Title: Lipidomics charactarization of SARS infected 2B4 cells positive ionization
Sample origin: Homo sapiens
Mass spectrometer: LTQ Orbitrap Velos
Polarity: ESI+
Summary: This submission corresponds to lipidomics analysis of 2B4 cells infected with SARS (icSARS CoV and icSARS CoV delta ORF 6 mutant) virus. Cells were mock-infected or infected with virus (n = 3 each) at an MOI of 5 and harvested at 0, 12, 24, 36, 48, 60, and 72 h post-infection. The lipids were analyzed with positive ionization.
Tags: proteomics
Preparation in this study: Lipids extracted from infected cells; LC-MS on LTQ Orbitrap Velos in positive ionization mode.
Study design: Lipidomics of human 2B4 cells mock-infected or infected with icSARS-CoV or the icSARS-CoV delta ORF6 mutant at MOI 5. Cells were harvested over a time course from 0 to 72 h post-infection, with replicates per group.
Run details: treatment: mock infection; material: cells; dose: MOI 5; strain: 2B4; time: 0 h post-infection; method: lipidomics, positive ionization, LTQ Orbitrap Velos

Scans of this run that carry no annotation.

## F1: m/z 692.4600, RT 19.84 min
[183.994,31]|[235.156,10]|[291.218,9]|[335.272,3]|[507.399,6]|
[535.282,3]|[545.328,8]|[549.335,6]|[551.476,9]|[562.384,12]|
[563.343,35]|[581.322,7]|[586.515,5]|[600.467,5]|[601.348,19]|
[618.448,15]|[619.380,58]|[622.383,3]|[631.374,6]|[632.473,31]|
[636.401,4]|[637.413,7]|[656.506,5]|[657.484,9]|[662.508,14]|
[674.400,50]|[675.418,100]|[676.418,5]

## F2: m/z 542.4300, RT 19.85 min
[149.117,2]|[195.099,19]|[196.106,14]|[197.107,4]|[221.072,5]|
[281.151,31]|[282.161,40]|[283.154,19]|[311.197,3]|[341.215,3]|
[358.218,48]|[359.231,100]|[360.232,57]|[365.193,4]|[367.292,3]|
[381.298,3]|[413.264,3]|[469.327,2]|[486.445,4]|[487.271,7]|
[498.406,2]|[507.341,5]|[523.466,4]|[524.434,11]|[525.359,12]

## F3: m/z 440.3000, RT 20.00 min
[267.267,2]|[284.281,8]|[285.270,25]|[286.283,10]|[420.363,4]|
[421.299,100]|[422.275,60]

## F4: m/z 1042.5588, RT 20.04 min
[289.122,16]|[493.219,51]|[573.343,13]|[737.380,3]|[759.460,2]|
[777.377,100]|[857.451,31]|[909.494,7]|[927.452,6]|[1025.652,10]

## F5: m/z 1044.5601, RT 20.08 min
[289.236,15]|[290.118,14]|[476.248,2]|[493.316,18]|[494.300,41]|
[495.222,18]|[573.350,7]|[574.341,12]|[575.436,7]|[610.423,3]|
[738.409,2]|[743.469,2]|[777.495,9]|[778.437,51]|[779.436,100]|
[857.673,2]|[858.469,10]|[859.517,34]|[911.435,7]|[929.534,8]|
[1009.673,4]|[1026.745,8]|[1027.672,20]

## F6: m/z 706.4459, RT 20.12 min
[183.989,92]|[185.049,4]|[291.269,3]|[335.314,4]|[465.271,4]|
[521.270,23]|[559.305,10]|[565.375,9]|[575.651,3]|[577.255,100]|
[580.466,5]|[615.427,10]|[630.397,3]|[633.361,15]|[645.746,3]|
[646.455,4]|[650.406,4]|[660.403,4]|[662.421,4]|[663.432,3]|
[670.587,7]|[671.337,7]|[672.175,3]|[676.498,3]|[688.398,35]|
[689.485,31]|[695.212,3]|[697.839,3]

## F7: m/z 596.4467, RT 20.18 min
[140.997,3]|[237.062,8]|[270.283,2]|[275.178,2]|[281.106,18]|
[286.295,2]|[293.156,4]|[304.257,4]|[337.165,100]|[338.178,7]|
[414.226,43]|[415.193,3]|[453.220,3]|[455.363,3]|[527.030,4]|
[537.268,2]|[540.353,2]|[541.331,2]|[566.459,4]|[578.343,14]|
[579.402,12]

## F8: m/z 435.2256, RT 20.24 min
[305.081,5]|[323.105,19]|[361.158,26]|[379.133,100]|[379.733,5]|
[417.228,15]

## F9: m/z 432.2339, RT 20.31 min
[98.983,8]|[121.064,6]|[165.090,8]|[184.072,6]|[221.150,5]|
[249.144,69]|[250.147,9]|[270.277,24]|[271.281,7]|[279.154,14]|
[279.190,10]|[288.286,10]|[298.308,6]|[303.227,11]|[312.296,6]|
[317.243,11]|[331.221,40]|[332.225,9]|[333.237,22]|[349.232,100]|
[350.235,24]|[361.266,15]|[362.270,5]|[395.254,6]|[401.300,7]|
[403.315,29]|[404.319,8]|[414.077,6]

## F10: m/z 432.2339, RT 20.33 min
[166.021,6]|[270.219,16]|[288.268,14]|[289.099,65]|[317.285,8]|
[318.947,6]|[320.931,25]|[322.891,14]|[331.203,13]|[332.340,6]|
[333.301,6]|[344.064,7]|[349.208,45]|[350.208,14]|[361.250,25]|
[362.242,14]|[372.298,7]|[375.283,6]|[376.232,24]|[386.349,8]|
[396.367,8]|[397.181,7]|[403.337,14]|[404.274,8]|[413.320,16]|
[414.261,64]|[415.238,100]|[423.830,6]

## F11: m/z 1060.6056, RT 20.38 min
[251.146,10]|[265.107,6]|[327.229,5]|[493.368,3]|[535.299,28]|
[549.320,34]|[609.308,4]|[611.580,2]|[777.530,6]|[779.287,2]|
[793.566,2]|[819.549,98]|[833.483,100]|[875.466,3]|[999.561,2]|
[1025.476,5]|[1042.656,10]|[1043.576,25]

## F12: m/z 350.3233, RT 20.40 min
[92.963,19]|[122.026,28]|[142.943,18]|[147.115,21]|[164.204,19]|
[203.792,18]|[208.209,18]|[229.998,19]|[295.129,33]|[314.219,22]|
[315.226,100]|[315.369,18]|[332.294,26]|[333.274,66]

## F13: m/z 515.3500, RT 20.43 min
[386.133,4]|[441.257,26]|[442.233,100]|[444.311,5]|[456.247,3]|
[459.210,3]|[497.316,6]|[498.258,14]

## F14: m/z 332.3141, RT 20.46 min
[74.080,1]|[86.122,1]|[88.060,1]|[91.108,1]|[118.035,1]|
[122.025,18]|[236.138,1]|[240.251,6]|[261.181,1]|[270.241,3]|
[271.222,1]|[275.165,1]|[276.151,1]|[284.284,15]|[296.233,1]|
[313.262,2]|[314.277,12]|[315.261,1]|[332.310,100]

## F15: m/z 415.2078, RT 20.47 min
[91.048,3]|[119.037,100]|[126.962,7]|[132.986,5]|[247.040,3]|
[277.058,7]|[279.079,3]|[295.055,28]|[327.033,3]|[359.166,3]|
[369.257,3]|[397.268,12]|[398.267,4]

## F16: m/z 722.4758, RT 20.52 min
[177.018,100]|[183.995,3]|[221.022,4]|[291.157,7]|[309.162,3]|
[335.210,4]|[364.205,4]|[537.479,2]|[661.483,2]|[662.462,23]|
[686.378,3]|[687.434,3]|[704.487,7]|[705.463,85]|[706.089,2]

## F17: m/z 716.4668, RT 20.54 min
[183.991,9]|[378.322,2]|[475.196,4]|[513.237,3]|[527.390,2]|
[531.209,29]|[569.298,15]|[575.563,7]|[585.677,2]|[587.243,100]|
[587.916,4]|[625.415,4]|[642.864,3]|[643.500,7]|[657.231,4]|
[680.481,5]|[681.530,6]|[686.428,2]|[698.430,16]|[699.497,24]

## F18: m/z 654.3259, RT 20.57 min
[597.380,3]|[598.358,4]|[599.348,4]|[619.366,3]|[624.482,2]|
[635.690,3]|[636.549,15]|[637.325,100]

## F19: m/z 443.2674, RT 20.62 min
[155.048,3]|[237.139,2]|[270.319,3]|[288.296,6]|[289.253,2]|
[316.257,4]|[317.126,4]|[331.141,4]|[337.219,2]|[345.204,2]|
[359.279,2]|[368.311,3]|[369.240,4]|[373.173,5]|[383.212,4]|
[384.401,2]|[386.235,4]|[387.216,100]|[388.191,13]|[397.269,4]|
[407.299,4]|[415.368,3]|[424.291,5]|[425.285,33]|[426.252,8]

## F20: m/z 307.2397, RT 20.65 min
[145.068,19]|[195.086,16]|[201.143,63]|[249.112,3]|[251.080,100]|
[289.167,8]|[290.193,4]

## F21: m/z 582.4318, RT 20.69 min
[195.108,10]|[270.320,3]|[281.132,19]|[304.203,2]|[321.209,4]|
[322.155,7]|[323.186,9]|[397.362,19]|[399.269,4]|[400.208,8]|
[441.376,5]|[477.423,6]|[496.404,86]|[497.394,11]|[522.610,3]|
[525.199,8]|[526.208,55]|[527.204,8]|[547.396,4]|[564.372,100]|
[565.382,9]

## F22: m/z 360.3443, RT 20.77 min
[122.034,4]|[270.215,5]|[298.305,17]|[304.255,100]|[305.210,2]|
[314.241,3]|[342.265,24]|[343.233,6]

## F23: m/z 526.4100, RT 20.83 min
[167.006,2]|[184.004,50]|[185.000,18]|[186.000,5]|[195.055,3]|
[211.038,100]|[212.015,3]|[267.108,48]|[268.174,3]|[270.245,4]|
[271.249,3]|[326.151,9]|[341.242,4]|[344.163,57]|[345.128,2]|
[385.248,23]|[421.292,3]|[464.402,3]|[469.123,4]|[470.158,7]|
[478.388,15]|[479.363,3]|[482.363,19]|[483.391,2]|[490.388,3]|
[507.366,60]|[508.358,65]|[509.364,20]

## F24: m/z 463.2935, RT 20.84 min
[333.160,3]|[351.158,4]|[389.200,67]|[389.841,3]|[407.206,100]|
[407.835,5]|[445.294,59]

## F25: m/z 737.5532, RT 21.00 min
[184.066,11]|[263.258,33]|[335.256,7]|[369.220,8]|[380.349,7]|
[453.021,9]|[475.295,8]|[477.450,8]|[497.587,8]|[511.419,8]|
[552.579,23]|[596.538,10]|[637.323,7]|[639.448,46]|[646.475,7]|
[664.414,13]|[677.468,30]|[681.429,14]|[687.490,6]|[691.350,10]|
[693.427,8]|[694.319,7]|[701.409,39]|[702.481,19]|[707.475,25]|
[719.397,100]|[720.411,78]|[721.291,12]

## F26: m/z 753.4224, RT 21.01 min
[265.213,2]|[340.005,19]|[361.300,43]|[362.194,7]|[364.374,3]|
[365.296,4]|[379.328,100]|[390.258,3]|[392.334,22]|[393.292,18]|
[568.374,3]|[612.484,7]|[641.243,2]|[655.566,11]|[675.534,2]|
[697.505,4]|[709.510,4]|[710.562,4]|[717.547,3]|[718.456,4]|
[723.461,4]|[734.940,4]|[735.654,41]|[736.420,40]

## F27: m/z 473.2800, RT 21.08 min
[151.083,3]|[163.092,4]|[298.265,2]|[311.118,42]|[323.111,8]|
[361.149,2]|[365.167,3]|[373.176,2]|[389.192,100]|[389.834,4]|
[399.189,11]|[403.179,3]|[417.172,32]|[437.266,3]|[455.268,31]

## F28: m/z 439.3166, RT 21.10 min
[177.087,3]|[233.115,74]|[234.147,5]|[267.236,3]|[284.267,13]|
[285.280,16]|[313.214,3]|[327.194,9]|[353.219,15]|[355.250,3]|
[364.227,3]|[365.181,58]|[366.158,3]|[369.198,3]|[383.217,100]|
[384.243,8]|[393.340,4]|[395.406,2]|[396.352,2]|[397.217,4]|
[401.318,5]|[403.305,10]|[411.341,5]|[420.289,45]|[421.287,93]|
[422.261,10]|[439.314,92]

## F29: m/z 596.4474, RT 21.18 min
[140.958,3]|[237.084,2]|[281.097,22]|[304.247,4]|[337.158,100]|
[338.089,4]|[414.217,3]|[578.351,4]

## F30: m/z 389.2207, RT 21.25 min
[129.026,35]|[129.975,4]|[136.938,5]|[241.092,5]|[259.149,5]|
[269.160,4]|[270.340,11]|[271.282,4]|[279.220,7]|[287.203,4]|
[288.260,5]|[289.239,4]|[298.258,15]|[299.317,5]|[315.190,47]|
[316.337,4]|[319.063,7]|[329.310,10]|[332.279,89]|[333.190,100]|
[343.140,14]|[347.244,7]|[351.225,6]|[353.212,11]|[361.253,8]|
[370.294,16]|[371.236,68]|[372.203,12]

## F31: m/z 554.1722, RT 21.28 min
[197.151,3]|[209.075,2]|[242.211,2]|[267.226,4]|[270.193,8]|
[284.132,4]|[295.110,67]|[327.056,11]|[344.283,3]|[354.165,2]|
[356.245,3]|[358.144,5]|[369.374,3]|[371.179,7]|[372.193,66]|
[413.205,43]|[483.389,3]|[498.350,6]|[506.404,4]|[510.456,4]|
[511.318,6]|[517.570,2]|[518.450,4]|[519.366,2]|[522.438,3]|
[535.303,3]|[536.347,79]|[537.411,100]

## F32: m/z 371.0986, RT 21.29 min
[91.057,12]|[149.043,2]|[266.997,7]|[268.976,9]|[281.050,3]|
[285.007,100]|[299.059,5]|[313.177,9]|[315.157,18]|[339.038,3]|
[355.067,36]

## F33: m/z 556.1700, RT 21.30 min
[169.014,3]|[181.020,3]|[195.166,2]|[197.069,5]|[241.070,5]|
[251.121,2]|[256.180,2]|[270.243,67]|[295.173,2]|[296.212,3]|
[297.143,100]|[304.241,6]|[360.243,15]|[372.248,2]|[373.244,4]|
[374.183,15]|[415.255,17]|[500.337,7]|[537.752,6]|[538.456,10]|
[539.397,11]

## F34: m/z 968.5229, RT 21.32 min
[289.194,8]|[325.138,3]|[475.494,3]|[493.324,7]|[546.325,5]|
[573.277,23]|[630.003,2]|[703.358,100]|[741.424,4]|[759.369,6]|
[788.779,2]|[817.506,14]|[835.475,8]|[853.605,3]|[857.531,44]|
[883.653,4]|[909.515,3]|[912.738,3]|[924.290,2]|[932.817,2]|
[933.623,3]|[950.571,10]|[951.526,53]

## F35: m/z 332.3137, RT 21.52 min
[74.096,1]|[118.130,1]|[122.029,32]|[240.234,3]|[261.187,2]|
[270.245,4]|[271.205,1]|[275.137,2]|[276.214,2]|[284.247,22]|
[285.074,1]|[288.252,1]|[296.294,1]|[313.337,3]|[314.271,19]|
[315.206,3]|[332.310,100]

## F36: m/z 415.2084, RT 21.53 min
[91.040,3]|[119.044,100]|[126.984,7]|[132.978,5]|[247.045,3]|
[270.240,6]|[277.067,7]|[279.083,3]|[295.069,29]|[298.284,3]|
[359.205,3]|[397.240,10]|[398.244,2]

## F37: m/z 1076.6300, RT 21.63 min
[265.156,8]|[266.123,3]|[549.354,7]|[550.410,29]|[551.342,12]|
[552.357,2]|[742.481,2]|[795.569,3]|[833.424,9]|[834.491,53]|
[835.476,100]|[836.158,3]|[1041.658,3]|[1058.572,4]|[1059.664,15]

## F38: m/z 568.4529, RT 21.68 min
[135.039,3]|[163.026,4]|[181.038,5]|[225.060,24]|[281.155,59]|
[282.181,2]|[298.234,6]|[309.256,3]|[314.283,7]|[340.238,3]|
[342.228,3]|[358.221,72]|[386.351,2]|[482.430,2]|[512.360,4]|
[524.525,5]|[525.390,2]|[532.521,2]|[533.353,2]|[550.460,100]|
[551.461,36]

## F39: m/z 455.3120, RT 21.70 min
[233.114,17]|[303.184,8]|[385.295,31]|[398.396,5]|[399.222,100]|
[399.851,4]|[437.305,6]

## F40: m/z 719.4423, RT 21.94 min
[184.000,2]|[366.230,3]|[368.138,3]|[478.120,5]|[488.256,20]|
[516.239,13]|[534.188,20]|[544.285,100]|[544.904,4]|[572.302,3]|
[590.181,5]|[600.340,19]|[638.450,3]|[656.445,10]

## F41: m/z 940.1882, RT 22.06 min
[339.966,8]|[538.192,2]|[566.162,100]|[584.145,13]|[923.056,11]

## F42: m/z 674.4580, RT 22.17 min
[184.002,14]|[288.176,2]|[364.178,2]|[433.166,7]|[469.207,2]|
[489.197,37]|[492.252,2]|[527.331,4]|[533.484,7]|[545.212,100]|
[579.158,4]|[580.311,2]|[583.372,5]|[601.299,37]|[613.462,4]|
[614.544,4]|[618.285,4]|[631.278,2]|[636.517,2]|[638.397,3]|
[639.445,7]|[644.318,6]|[644.969,5]|[646.381,2]|[656.315,36]|
[657.350,42]|[674.452,25]

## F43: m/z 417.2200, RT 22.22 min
[121.049,3]|[129.032,31]|[130.027,3]|[297.092,7]|[305.028,3]|
[311.112,8]|[323.135,4]|[343.127,3]|[347.123,8]|[361.119,100]|
[361.740,4]|[375.179,7]|[389.192,81]|[389.792,4]|[399.234,24]

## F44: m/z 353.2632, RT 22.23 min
[149.078,4]|[151.161,3]|[175.062,4]|[191.207,4]|[203.085,4]|
[215.101,6]|[226.963,4]|[229.214,4]|[233.246,4]|[241.038,9]|
[255.096,4]|[259.133,3]|[269.151,5]|[271.134,30]|[279.139,9]|
[283.174,7]|[287.284,4]|[295.239,4]|[297.133,71]|[307.267,8]|
[309.263,11]|[311.231,10]|[315.318,5]|[317.331,8]|[318.290,3]|
[325.219,18]|[335.267,100]|[336.289,66]

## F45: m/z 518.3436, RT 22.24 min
[104.106,34]|[118.142,5]|[128.950,6]|[184.071,10]|[185.170,7]|
[231.170,8]|[250.252,10]|[262.251,100]|[280.264,18]|[281.054,7]|
[326.205,7]|[353.040,6]|[389.201,9]|[406.182,14]|[429.402,7]|
[459.245,72]|[461.261,84]|[462.243,17]|[472.257,40]|[507.539,7]

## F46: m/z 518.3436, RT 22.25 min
[231.193,5]|[262.192,33]|[377.337,4]|[382.256,8]|[389.411,4]|
[399.313,7]|[415.348,5]|[429.461,5]|[443.305,31]|[444.406,8]|
[445.264,22]|[459.182,48]|[460.274,4]|[461.278,80]|[462.232,79]|
[463.332,6]|[472.343,32]|[473.312,6]|[475.236,4]|[482.345,13]|
[483.306,25]|[486.270,6]|[488.460,9]|[490.449,6]|[499.489,15]|
[500.386,100]|[501.295,40]|[508.967,6]

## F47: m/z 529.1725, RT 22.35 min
[155.109,4]|[269.154,4]|[270.331,3]|[304.322,3]|[315.171,5]|
[316.355,3]|[329.215,3]|[332.305,7]|[335.207,3]|[340.009,6]|
[387.251,8]|[388.277,8]|[403.235,3]|[441.319,3]|[455.339,21]|
[456.299,9]|[472.315,4]|[473.305,47]|[485.364,2]|[493.356,3]|
[510.416,10]|[511.948,100]|[520.159,2]

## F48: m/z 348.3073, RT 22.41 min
[89.103,19]|[133.012,37]|[134.040,13]|[151.047,93]|[152.113,42]|
[159.136,7]|[175.216,8]|[184.079,9]|[213.064,15]|[222.197,9]|
[236.156,6]|[260.213,13]|[275.208,6]|[277.175,19]|[278.241,59]|
[279.237,9]|[286.216,43]|[291.203,32]|[292.155,39]|[293.225,8]|
[302.182,6]|[306.317,11]|[312.282,11]|[313.331,16]|[320.248,12]|
[330.246,93]|[331.215,100]|[333.200,7]

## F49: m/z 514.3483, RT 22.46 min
[255.203,2]|[270.282,8]|[288.264,3]|[329.216,2]|[385.255,5]|
[399.368,5]|[400.250,2]|[441.234,100]|[443.362,7]|[444.312,4]|
[458.317,4]|[469.266,4]|[479.287,3]|[495.427,3]|[496.464,15]|
[497.317,44]

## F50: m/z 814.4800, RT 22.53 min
[184.020,7]|[549.346,36]|[573.322,5]|[627.631,3]|[628.592,5]|
[629.608,100]|[673.567,3]|[699.344,3]|[754.647,2]|[778.578,3]|
[795.717,2]|[796.636,22]|[797.534,49]

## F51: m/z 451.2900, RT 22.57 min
[217.902,2]|[315.227,10]|[345.237,5]|[348.041,2]|[351.203,24]|
[381.213,15]|[415.315,100]|[416.097,2]|[430.008,3]|[451.289,85]
